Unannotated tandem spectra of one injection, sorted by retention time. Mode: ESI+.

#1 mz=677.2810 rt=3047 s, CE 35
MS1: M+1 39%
over 50%:
659.186 / 660.353
10 to 50%:
634.294 / 645.438 / 646.347 / 661.489
up to 10%:
303.171 / 498.465 / 647.316 / 655.498

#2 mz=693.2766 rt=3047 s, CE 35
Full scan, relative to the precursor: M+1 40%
over 50%:
271.175 / 519.158
10 to 50%:
475.047 / 503.318 / 649.221 / 661.570 / 675.074
up to 10%:
445.488 / 630.670 / 648.427

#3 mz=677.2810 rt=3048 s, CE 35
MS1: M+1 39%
over 50%:
647.347 / 661.382
10 to 50%:
271.148 / 464.313 / 522.211 / 629.349 / 643.339 / 646.545 / 660.228
up to 10%:
502.844

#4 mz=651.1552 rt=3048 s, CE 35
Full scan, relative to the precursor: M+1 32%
over 50%:
271.073 / 519.134
10 to 50%:
272.061 / 520.151
up to 10%:
433.066 / 475.159 / 565.055 / 633.211

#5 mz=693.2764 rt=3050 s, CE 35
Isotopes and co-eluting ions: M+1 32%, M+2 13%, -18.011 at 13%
over 50%:
271.128 / 519.234
10 to 50%:
675.329
up to 10%:
313.210 / 445.177 / 528.477 / 607.337 / 661.446 / 674.412 / 678.110

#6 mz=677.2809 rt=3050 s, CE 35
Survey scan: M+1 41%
over 50%:
647.396 / 661.276
10 to 50%:
271.128 / 464.302 / 490.344 / 508.163 / 522.230 / 629.262 / 643.371 / 660.273

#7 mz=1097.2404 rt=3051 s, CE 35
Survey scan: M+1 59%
over 50%:
729.898 / 1004.146 / 1054.174 / 1074.944
10 to 50%:
788.480 / 921.342 / 936.512 / 965.432 / 1054.783 / 1080.577

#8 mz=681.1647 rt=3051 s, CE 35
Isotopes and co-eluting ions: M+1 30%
over 50%:
301.111 / 549.153
up to 10%:
258.109 / 286.161 / 463.181 / 505.171 / 595.221 / 648.229 / 662.290

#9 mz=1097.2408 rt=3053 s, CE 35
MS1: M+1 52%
over 50%:
664.295 / 1053.626
10 to 50%:
616.777 / 925.862 / 935.372 / 1059.561 / 1072.700 / 1079.148 / 1079.780 / 1080.447

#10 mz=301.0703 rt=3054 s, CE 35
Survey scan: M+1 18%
over 50%:
286.086
10 to 50%:
287.141

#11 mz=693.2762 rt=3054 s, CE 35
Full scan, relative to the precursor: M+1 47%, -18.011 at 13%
over 50%:
271.081 / 519.206
10 to 50%:
675.438
up to 10%:
445.194 / 512.472 / 607.057 / 648.464 / 657.393 / 661.381 / 664.218

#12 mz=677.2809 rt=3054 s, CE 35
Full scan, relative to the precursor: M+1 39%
over 50%:
271.050 / 647.440 / 661.317
10 to 50%:
365.170 / 490.298 / 503.453 / 522.304 / 629.160 / 646.291 / 660.360

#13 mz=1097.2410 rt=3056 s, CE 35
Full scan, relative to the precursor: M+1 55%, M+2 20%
over 50%:
1067.978 / 1079.478
10 to 50%:
517.170 / 630.388 / 941.145 / 942.177 / 960.151 / 1042.960 / 1054.269 / 1080.885

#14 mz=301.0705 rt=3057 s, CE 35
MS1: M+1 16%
over 50%:
286.091
10 to 50%:
287.136

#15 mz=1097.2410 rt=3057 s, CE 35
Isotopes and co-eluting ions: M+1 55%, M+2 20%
over 50%:
755.305 / 1054.961 / 1080.484
10 to 50%:
527.310 / 904.319 / 926.958 / 966.410 / 1055.572 / 1063.862 / 1081.676

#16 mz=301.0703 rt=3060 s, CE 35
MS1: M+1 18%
over 50%:
286.064
10 to 50%:
287.084

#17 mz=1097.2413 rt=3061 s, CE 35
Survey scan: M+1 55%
over 50%:
1041.685 / 1054.620 / 1080.367
10 to 50%:
605.333 / 655.202 / 716.095 / 793.031 / 828.698 / 1053.381 / 1055.712

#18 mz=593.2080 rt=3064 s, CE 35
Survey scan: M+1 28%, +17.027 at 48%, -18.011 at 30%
over 50%:
417.150 / 487.260 / 507.154 / 574.439 / 575.350
10 to 50%:
412.448 / 469.244 / 524.675 / 549.465 / 572.974

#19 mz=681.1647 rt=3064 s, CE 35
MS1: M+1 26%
over 50%:
301.111 / 549.251
10 to 50%:
286.149
up to 10%:
258.086 / 271.113 / 272.131 / 463.208 / 505.166 / 595.239 / 663.268

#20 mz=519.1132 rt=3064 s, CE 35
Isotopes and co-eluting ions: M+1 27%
over 50%:
271.054
up to 10%:
433.189

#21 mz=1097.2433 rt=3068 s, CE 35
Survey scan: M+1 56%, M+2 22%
over 50%:
1052.649 / 1053.827
10 to 50%:
642.395 / 805.188 / 849.734 / 916.320 / 918.359 / 997.166 / 1030.864 / 1078.555

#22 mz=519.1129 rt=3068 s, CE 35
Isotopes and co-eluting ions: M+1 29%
over 50%:
271.080
up to 10%:
433.131

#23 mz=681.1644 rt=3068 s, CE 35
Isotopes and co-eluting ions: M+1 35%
over 50%:
301.092
10 to 50%:
549.193
up to 10%:
272.087 / 286.208 / 463.102 / 505.207 / 595.042

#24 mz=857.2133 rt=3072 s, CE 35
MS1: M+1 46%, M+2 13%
over 50%:
271.035 / 519.140
up to 10%:
321.024 / 323.028 / 433.193 / 475.303 / 609.181 / 651.251 / 703.227 / 771.092

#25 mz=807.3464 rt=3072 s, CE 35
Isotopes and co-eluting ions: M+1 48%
over 50%:
775.389
10 to 50%:
613.315 / 645.353
up to 10%:
519.076 / 652.320 / 684.264

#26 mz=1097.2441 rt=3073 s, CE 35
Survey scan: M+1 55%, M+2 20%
over 50%:
1052.798 / 1053.729 / 1066.441 / 1078.553
10 to 50%:
556.427 / 675.567 / 1004.218 / 1060.817 / 1075.789 / 1079.473

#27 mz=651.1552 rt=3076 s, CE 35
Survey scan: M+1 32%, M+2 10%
over 50%:
271.105 / 519.141
10 to 50%:
272.112 / 520.244
up to 10%:
433.077 / 475.175 / 565.093

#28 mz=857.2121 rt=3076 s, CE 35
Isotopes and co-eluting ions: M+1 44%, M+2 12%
over 50%:
271.090 / 519.155
up to 10%:
321.258 / 433.115 / 475.198 / 587.218 / 609.286 / 651.197 / 703.084 / 770.995

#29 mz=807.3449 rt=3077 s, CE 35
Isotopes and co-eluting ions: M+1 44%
over 50%:
775.382
10 to 50%:
613.373 / 645.265
up to 10%:
652.365 / 684.322

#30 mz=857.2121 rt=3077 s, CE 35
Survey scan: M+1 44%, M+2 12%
over 50%:
271.105 / 519.161
10 to 50%:
520.182
up to 10%:
272.186 / 321.250 / 433.183 / 609.129 / 651.193 / 703.040 / 771.090

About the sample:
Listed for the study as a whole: Petroselinum crispum, blank sample
MS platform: LTQ-FT (Thermo Fisher Scientific)
This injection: treatment: cultivation shelf grown, 34S labeled; organism: Petroselinum crispum; tissue: shoot; cultivar: Paramount
Study: LC-MS analysis of parsley
Accession: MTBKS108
